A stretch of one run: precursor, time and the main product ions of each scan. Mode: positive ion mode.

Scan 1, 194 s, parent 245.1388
S (above 20% of base peak): 121.1000; 181.1276; 209.1215; 201.0899; 226.1515; 185.1073; 227.1394; 107.0453; 119.0901; 100.0407; 163.1079; 229.1377; 173.1360; 231.0866; 226.1279; 145.0641; 186.1367; 121.0688; 184.1321; 141.0267; 154.1205; 218.1444; 227.1177; 185.1604; 100.0740; 101.0860; 228.1261; 139.1117

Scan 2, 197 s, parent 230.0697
S (above 20% of base peak): 105.0352; 230.0695; 197.0114; 149.0597; 215.0193; 150.0628; 212.0945; 160.9869; 163.0296
M (5-20%): 178.9981; 225.0657; 207.0469; 106.0355; 149.0403; 151.0629; 211.1356; 181.0417; 195.1385; 202.0220; 197.9763; 213.0846; 162.9608; 213.1437; 154.0957
W (below 5%): 100.9929; 179.9869; 124.0547; 198.0069

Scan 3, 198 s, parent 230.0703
S (above 20% of base peak): 105.0335; 230.0705; 215.0207; 160.9923; 179.0012; 197.0112; 212.0937; 150.0578; 150.0455; 149.0558
M (5-20%): 106.0357; 211.1367; 207.0598; 153.1294; 181.0379; 181.0052; 211.1023; 177.1341; 216.0345; 195.0952; 212.0132; 225.0741; 105.0028; 217.0167; 109.0959; 95.0527; 163.0273; 182.0372

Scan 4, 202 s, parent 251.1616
S (above 20% of base peak): 251.1604
W (below 5%): 247.0912; 206.1675; 233.1114; 233.1552; 126.9978; 191.1587; 107.0806; 233.0785; 235.1215; 205.0862; 211.0587; 247.0583; 217.1277; 105.0738; 165.0935; 190.1318; 237.1439; 186.0778; 208.0557; 105.0357; 216.1642; 249.0726; 134.1015; 199.0592; 149.0606; 236.0785; 215.0177

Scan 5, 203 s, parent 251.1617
S (above 20% of base peak): 251.1620
M (5-20%): 247.0884; 133.1001; 177.0803; 193.1093; 107.0849; 105.0240; 130.0838; 171.1029; 249.1578; 235.0908; 175.1002; 183.0672; 235.1770; 123.0802; 175.0376
W (below 5%): 171.0549; 161.1451; 235.1440; 242.9446; 229.0340; 117.0739; 165.1299; 147.0993; 152.0932; 165.0936; 109.1055; 161.1190

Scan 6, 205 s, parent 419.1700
S (above 20% of base peak): 233.0742; 401.1576; 419.1649; 247.0788; 402.1707; 183.0641; 231.1029; 349.1576; 249.1147; 149.0603; 217.0900; 211.0973; 191.0698; 404.2642; 249.1497; 164.0971; 232.9507; 322.1454; 125.0266; 157.0915; 330.1061; 371.0906
M (5-20%): 138.0945; 263.0572; 245.0707; 245.0905; 355.0561; 208.0726

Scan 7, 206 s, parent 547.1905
S (above 20% of base peak): 337.1047
M (5-20%): 233.0742; 338.1051
W (below 5%): 339.1105; 234.0828

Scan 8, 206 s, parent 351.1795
S (above 20% of base peak): 351.1793
M (5-20%): 235.0863; 332.2256; 349.1552; 349.2106; 293.1122; 277.1031; 305.1531; 300.1613; 233.0719; 231.1211; 317.1819; 340.0937; 263.1461; 294.1341; 315.1295; 141.1292; 313.1705; 194.0886; 189.0460; 329.1816; 167.0796; 323.1121; 123.1117; 119.0875; 335.2518; 209.0382; 249.1138

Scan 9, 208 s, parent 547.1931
S (above 20% of base peak): 337.1024
M (5-20%): 338.1110; 233.0792
W (below 5%): 233.0439; 335.1838; 339.1020

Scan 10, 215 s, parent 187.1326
S (above 20% of base peak): 187.1288; 133.1004
M (5-20%): 99.0635; 123.0898; 107.0356; 163.1214; 75.0242; 109.0657; 168.1003; 145.0222; 157.0663; 184.0469; 181.1208; 107.0881; 171.0144; 168.1814; 105.0257
W (below 5%): 134.0930; 140.0001; 181.0348

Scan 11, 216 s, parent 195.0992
S (above 20% of base peak): 195.0985
M (5-20%): 159.1086; 173.0329; 133.0656; 136.1133; 166.1526; 95.0713; 193.0371

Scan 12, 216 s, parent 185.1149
S (above 20% of base peak): 185.1118
M (5-20%): 127.0852; 161.9877; 105.0520; 163.1139; 116.1089; 111.0358; 105.0346; 117.9771; 85.0278; 85.0174; 156.1082; 142.9660; 173.0193

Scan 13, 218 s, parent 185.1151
S (above 20% of base peak): 185.1136
M (5-20%): 167.1086; 163.1175; 121.1025; 97.0657; 107.0489; 133.9977; 159.9864; 91.0578; 122.0908; 171.9798; 179.9812

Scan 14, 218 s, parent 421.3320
S (above 20% of base peak): 217.0840; 211.1696; 173.0629; 265.1006; 167.0643; 205.0889; 235.0961; 401.1626; 233.0812; 330.1058; 236.1034; 177.1101; 419.2332; 247.0959; 248.0929; 203.0682; 331.1116; 224.1022; 266.1002; 202.0746; 105.0361; 234.0730; 163.0779; 223.0934; 218.1007; 206.0616; 317.1257
M (5-20%): 191.0726

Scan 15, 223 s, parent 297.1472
S (above 20% of base peak): 133.0658; 107.0469; 191.1080; 177.0904; 278.1292
M (5-20%): 277.1176; 295.1288; 277.0868; 211.0825; 212.0761; 236.0724; 134.0695; 149.1354; 253.1262; 253.0823; 279.1946; 223.0460; 178.0832; 295.1754; 197.0480; 237.0901; 279.1729; 167.0679; 194.0930; 295.1523; 262.0768; 219.0900; 293.0606

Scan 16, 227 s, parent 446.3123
S (above 20% of base peak): 446.3119; 160.0958
M (5-20%): 233.0796; 332.2062; 260.1866; 428.3056
W (below 5%): 234.0808; 333.2125; 261.1925; 444.2943; 235.1331; 278.1678; 314.1939; 293.2121; 161.1010; 142.0907; 311.2235; 189.1163; 163.0408; 429.3001; 101.0647; 167.0795; 158.0918; 242.1731; 112.0730; 251.1163; 426.2839; 235.0876

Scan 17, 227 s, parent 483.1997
S (above 20% of base peak): 483.2037
M (5-20%): 251.1296; 253.1246; 481.1852; 409.1929; 481.3220; 251.1001; 261.1082
W (below 5%): 116.0726; 296.1997; 299.1125; 141.0511; 157.1123; 233.0841; 289.1217; 143.0665; 252.1359; 254.0712; 254.1519; 310.1456; 179.1156; 223.1082; 193.0761; 411.2030; 121.0967; 373.0973; 233.0597; 281.1352

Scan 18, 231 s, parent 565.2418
S (above 20% of base peak): 337.1033
M (5-20%): 251.1230; 335.1780; 338.1138; 251.0964; 563.2991; 563.3390
W (below 5%): 351.1538; 563.1929; 109.0951; 252.1223; 300.1148; 249.1801; 230.0818; 239.1693; 127.1013; 352.1411; 357.0805; 116.0669; 338.0322; 325.1518; 452.2245; 351.2027; 395.0881; 276.2484; 359.1031; 275.2109; 335.1237

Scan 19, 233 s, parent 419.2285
S (above 20% of base peak): 127.0389; 145.0519; 271.0823; 253.0747; 233.0759
M (5-20%): 103.0392; 128.0447; 187.0585; 261.1064; 99.0455; 85.0304; 417.2983; 419.2275; 317.1750; 290.0963; 311.2183; 198.1372; 268.1396; 198.0502; 285.1820; 417.1923; 156.0862; 230.1432; 259.0840; 209.0854; 122.0959; 146.0592; 165.0200

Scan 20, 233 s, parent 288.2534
S (above 20% of base peak): 288.2538; 241.1458; 115.0797; 209.0264; 193.1964; 209.1206; 269.1093; 215.1072; 258.1124; 191.0811; 243.0832; 139.1093; 257.0735; 105.0291; 172.1334; 145.0812
M (5-20%): 209.1389; 145.0172; 175.1389; 197.1113; 286.2081; 151.1161; 273.0487; 243.1671; 188.0991; 251.2046; 127.0441; 259.1129

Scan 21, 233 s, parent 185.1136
S (above 20% of base peak): 185.1158
M (5-20%): 163.1137; 139.1156; 124.9754; 167.0673; 95.0790; 93.0688; 135.0741; 140.1021; 127.0957; 125.0918; 136.0829; 156.1376; 162.0996; 100.0825; 124.0823; 166.0928; 167.1323; 145.0981

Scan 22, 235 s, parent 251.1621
S (above 20% of base peak): 251.1611
M (5-20%): 167.1361; 203.0865; 135.1165
W (below 5%): 205.0794; 219.0926; 233.1498; 235.2059; 121.1062; 109.0431; 192.0630; 111.0810; 227.0666; 247.0882; 230.0372; 235.1472; 249.1371

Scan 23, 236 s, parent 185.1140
S (above 20% of base peak): 163.1106; 170.0651; 145.1036; 163.0736; 148.1232; 121.1025; 129.0625; 127.0928
M (5-20%): 133.9636

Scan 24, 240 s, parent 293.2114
S (above 20% of base peak): 275.2035; 291.1974; 173.1344; 274.1904; 288.1275; 291.1414; 229.0624; 125.0608; 271.0647; 204.1408; 190.1133; 211.0873; 189.1221; 109.1011; 120.0950; 275.1039; 139.1228; 149.1345; 229.1991; 277.2020; 247.1668; 209.0995; 251.1592; 233.0766; 118.0887; 249.9684; 93.0654; 229.1591

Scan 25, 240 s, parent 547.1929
S (above 20% of base peak): 337.1088; 261.1154; 338.1095; 309.2047
M (5-20%): 163.0744; 545.2968; 261.0870; 261.0371; 307.1520; 339.1025; 251.1242; 299.0959; 545.1828; 234.0737; 351.1615; 233.0682; 436.2299; 309.1698; 136.0953; 419.1961; 262.1172; 149.0602; 189.1308; 309.1544; 133.0699; 336.9712; 148.0541; 269.7244

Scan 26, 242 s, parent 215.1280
S (above 20% of base peak): 129.0577; 95.0864; 197.1298; 111.0430; 179.1118; 179.1468; 101.0623; 173.0485; 147.0721; 196.1068; 137.0917; 148.0764
M (5-20%): 115.9636; 169.1602; 180.1437; 138.1300; 197.1624; 93.0444; 182.1184; 161.1328; 199.1484
W (below 5%): 180.1237

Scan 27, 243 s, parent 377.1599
S (above 20% of base peak): 258.1020; 105.0317; 313.1014; 295.0811; 375.2048; 197.0017; 179.0080; 215.0130; 163.0765
M (5-20%): 160.9856; 149.0585; 295.2234; 359.2365; 245.0705; 175.0454; 314.0812; 358.2059; 95.0844; 314.1002; 375.1731; 162.0703; 258.0668; 83.0922; 117.0443; 245.1225; 375.1197; 347.1976; 195.1077

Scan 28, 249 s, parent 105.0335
S (above 20% of base peak): 105.0325
M (5-20%): 91.0545

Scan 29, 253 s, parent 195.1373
S (above 20% of base peak): 195.1343; 133.0957
M (5-20%): 79.0553; 135.1141; 81.0723; 85.0684; 177.1263; 122.0544; 111.0778; 165.1035; 93.0502; 128.0641; 177.0872; 150.0809; 178.1309; 131.0941; 97.0568; 95.0798; 159.1147; 162.0099

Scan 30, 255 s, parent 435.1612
S (above 20% of base peak): 435.1606
M (5-20%): 377.1573
W (below 5%): 235.1344; 433.2241; 175.1121; 433.2885; 433.1433; 317.1353; 261.1057; 245.1351; 157.1043; 235.0998; 415.2225; 378.1453; 271.0884; 261.0786; 163.1119; 418.2799; 208.0741; 272.2223; 233.1077; 171.1010; 314.1341; 360.2677; 333.1693; 414.3171; 181.0285; 231.0569

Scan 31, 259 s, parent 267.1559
S (above 20% of base peak): 267.1552
M (5-20%): 251.1957; 265.1419; 165.1335; 223.2083; 261.1032; 190.1245; 169.1255; 162.0901; 139.1194; 167.1444; 182.1111; 244.9269
W (below 5%): 201.1329; 188.1213; 249.1831; 247.2386; 205.0102; 197.9879; 233.2208; 209.1278; 133.1054; 249.1543

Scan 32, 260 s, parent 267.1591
S (above 20% of base peak): 249.0982; 149.0953; 211.0830; 265.2453; 250.1420; 265.1420; 163.1087; 173.0942; 179.0224; 205.2062; 189.0978; 245.0214; 109.0962; 245.0374; 251.2053; 233.1497; 215.1628

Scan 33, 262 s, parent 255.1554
S (above 20% of base peak): 255.1576; 163.0716
M (5-20%): 239.1255; 164.0488; 107.0477; 139.0679; 237.0755; 97.0944; 191.1727; 111.0052; 253.1318; 194.1620; 229.0753; 111.0625; 237.1562; 181.0647; 251.1042; 179.1498; 231.0844; 159.0778; 238.1805; 109.0223; 219.1945; 103.0767; 195.1395; 163.0035; 164.0764; 166.0968

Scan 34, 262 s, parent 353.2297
S (above 20% of base peak): 353.2302; 351.2144
M (5-20%): 277.2161
W (below 5%): 335.2574; 337.2074; 95.0882; 236.1221; 337.2569; 316.1845; 193.1613; 231.1244; 240.0612; 175.1226; 265.1387; 116.0601; 165.0668; 201.0348; 336.1750; 337.1675; 313.1031; 291.2006; 237.1457; 317.2140

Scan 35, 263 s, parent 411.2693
S (above 20% of base peak): 411.2657; 226.1814
M (5-20%): 409.2302; 393.2345; 284.1815; 259.1311; 317.1684; 409.1865; 227.1856; 377.2160; 252.1662; 226.1330; 129.0768; 285.0810; 313.1032
W (below 5%): 212.1691; 385.1601; 279.1451; 167.0421; 277.1586; 363.2094; 167.1095; 217.1256; 409.0999; 369.2016; 241.1486; 283.2066; 289.0970

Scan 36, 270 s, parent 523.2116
S (above 20% of base peak): 523.2148; 463.1868
M (5-20%): 201.1214; 365.1357; 521.3071; 261.1086; 337.0926; 283.1415; 286.2522; 403.1668; 262.1183; 159.1126; 521.2550; 316.1264; 197.1221; 287.2781; 387.2085; 223.0946; 461.2753; 204.9932; 352.1586; 311.2122; 520.3239; 371.2569; 251.1200; 262.0909; 172.0787; 233.0785

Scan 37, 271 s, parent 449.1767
S (above 20% of base peak): 449.1780
M (5-20%): 333.0902; 446.3113
W (below 5%): 447.2520; 447.3293; 447.2901; 261.1174; 276.1961; 387.2169; 229.0665; 276.1786; 257.1848; 237.1105; 237.1311; 259.0811; 255.0765; 172.1155; 238.1427; 102.0534; 285.2372; 175.0645; 301.1196; 231.1261; 160.9925; 359.1781; 239.1276; 245.1322; 261.0869

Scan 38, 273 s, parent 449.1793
S (above 20% of base peak): 449.1752; 447.2763
M (5-20%): 233.0818; 229.0629; 234.0628; 446.3428; 447.2163; 233.1039; 428.3206; 389.0811; 105.0705; 259.0724; 414.3042; 197.0144; 265.1079; 261.1106; 107.0844; 239.1289
W (below 5%): 249.1612; 97.1032; 299.1212; 432.2796; 124.0860; 226.1255; 296.1815; 355.1212; 245.1530; 385.1419

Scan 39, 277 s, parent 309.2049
S (above 20% of base peak): 291.1984; 307.1686; 292.1984; 293.2146
M (5-20%): 275.1942; 275.1779; 307.1208; 290.1969; 255.1768; 267.1201; 99.0469; 177.0927; 83.0897; 137.0666; 187.0601; 249.1753; 177.0717; 211.1282; 205.1060; 158.0914; 155.1065; 265.0953; 163.0696; 167.0990; 293.1923; 123.0787; 133.0642; 163.1220

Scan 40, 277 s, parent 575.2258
S (above 20% of base peak): 337.1039; 261.1055; 365.1312; 338.1059
M (5-20%): 366.1326; 262.1102; 337.0621
W (below 5%): 233.0681; 338.0663; 335.1867; 573.3140; 149.0579; 243.2006; 183.1592; 262.2076; 339.1349; 361.1662; 367.2082; 300.2870; 337.2523; 337.0274; 307.0967; 339.0952; 181.0781; 431.2386; 252.1803; 572.3825; 83.0126

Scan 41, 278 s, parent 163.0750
S (above 20% of base peak): 163.0723; 105.0360
M (5-20%): 107.0711; 121.1048; 106.0312; 107.0856
W (below 5%): 125.9766

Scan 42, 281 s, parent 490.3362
S (above 20% of base peak): 490.3387; 172.0620
M (5-20%): 472.3253; 96.0470; 251.1355; 190.0509; 473.2977; 173.0679; 293.1298
W (below 5%): 190.0748; 172.0238; 111.0450; 360.2128; 454.3127; 208.0654; 261.0929; 347.1687; 206.0810; 206.1909; 245.0659; 405.1778; 283.1363; 470.3264; 158.1225; 415.2513; 243.0598; 233.0811; 179.0736

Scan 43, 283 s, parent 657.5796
S (above 20% of base peak): 300.2883; 358.2934
M (5-20%): 301.2933; 359.3017
W (below 5%): 360.3011

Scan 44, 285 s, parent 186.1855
S (above 20% of base peak): 186.1822
M (5-20%): 88.0749; 167.1377
W (below 5%): 111.0837; 139.1130; 151.0503; 116.1049; 167.1083; 109.0682; 149.1207; 123.0561

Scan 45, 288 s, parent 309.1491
S (above 20% of base peak): 309.1479
M (5-20%): 291.1975; 273.1864; 235.0724; 162.0646; 307.1877; 267.1030; 255.1068
W (below 5%): 133.0609; 292.1919; 185.0891; 151.1071; 95.0810; 291.1565; 293.2040; 253.0801; 163.0720; 137.0595; 252.0787; 147.0828; 117.0688; 275.1992; 277.1211; 177.1291; 121.1009; 131.0865; 131.0491; 167.1070

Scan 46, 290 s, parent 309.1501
S (above 20% of base peak): 289.1807; 293.2130; 309.1463; 269.1202; 307.1861; 291.1899; 125.0957; 275.2015; 159.0794; 163.1090; 271.1759; 235.0790; 290.1520; 234.1501; 247.2049; 307.1447; 105.0697; 273.1810
M (5-20%): 233.1469; 189.1095; 291.1510; 307.1093; 267.0964; 290.1787; 153.0822; 193.0842; 177.1243; 157.0965

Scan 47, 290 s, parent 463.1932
S (above 20% of base peak): 463.1962
M (5-20%): 461.2684; 243.0869; 294.2079; 261.0649; 269.1199
W (below 5%): 340.1966; 122.0952; 279.2287; 219.0996; 121.1024; 425.2978; 217.0790; 281.0685; 161.1218; 153.0915; 195.0737; 267.1002; 445.2303; 137.0963; 275.1957; 113.0478; 333.2088; 429.2596; 443.2607; 446.2759; 268.9980; 307.1527

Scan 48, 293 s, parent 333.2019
S (above 20% of base peak): 333.2010
M (5-20%): 149.0608
W (below 5%): 279.2321; 331.1843; 297.2427; 173.1124; 279.1992; 315.1689; 95.0881; 105.0343; 125.0980; 295.2283; 97.0654; 189.1131; 293.2077; 271.0826; 330.3839; 93.0630; 206.0939; 261.2174; 280.2388; 277.2155; 174.1624; 147.0267; 231.0636; 135.1196; 107.0716; 113.0996

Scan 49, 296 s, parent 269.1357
S (above 20% of base peak): 269.1348
M (5-20%): 267.1512; 164.0820; 251.1914; 161.1451; 125.0691; 163.1147; 245.0093; 177.1413
W (below 5%): 135.1104; 152.1111; 177.1225; 193.0194; 189.0425; 139.0769; 181.0563; 233.1929; 207.0963; 107.0847; 267.0927; 151.1105; 201.0990; 159.1141; 196.1830; 113.0939; 160.1240; 79.0599; 245.0493

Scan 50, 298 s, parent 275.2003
S (above 20% of base peak): 203.1679; 239.1733; 239.1945; 105.0731; 207.1120; 195.0951; 159.1176; 117.0578; 257.1672; 217.2106; 177.1342; 111.0819; 221.1842; 239.1264; 241.1958; 97.0659; 257.2037; 93.0583; 248.1890; 192.1067; 249.2119; 105.0605; 130.0711; 171.1156; 161.0901; 206.0509; 163.0829; 193.1319

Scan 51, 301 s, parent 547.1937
S (above 20% of base peak): 337.1041; 233.0768; 338.1095
M (5-20%): 335.2239; 545.3392; 307.0896; 545.4351; 544.2862; 544.4083; 544.3515; 339.1093
W (below 5%): 261.1154; 337.0135; 336.2031; 227.1355; 308.0791; 338.0431; 337.2173; 459.1791; 545.2667; 107.0877; 365.1321; 334.1628; 335.1716; 338.2102; 434.3230; 268.1562; 125.1003

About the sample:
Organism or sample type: Homo sapiens
Mass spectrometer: maXis
Extract: 80% methanol
Material: skin swab
Clinical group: deceased
Treatment: decomposition of donor body outdoors
Method: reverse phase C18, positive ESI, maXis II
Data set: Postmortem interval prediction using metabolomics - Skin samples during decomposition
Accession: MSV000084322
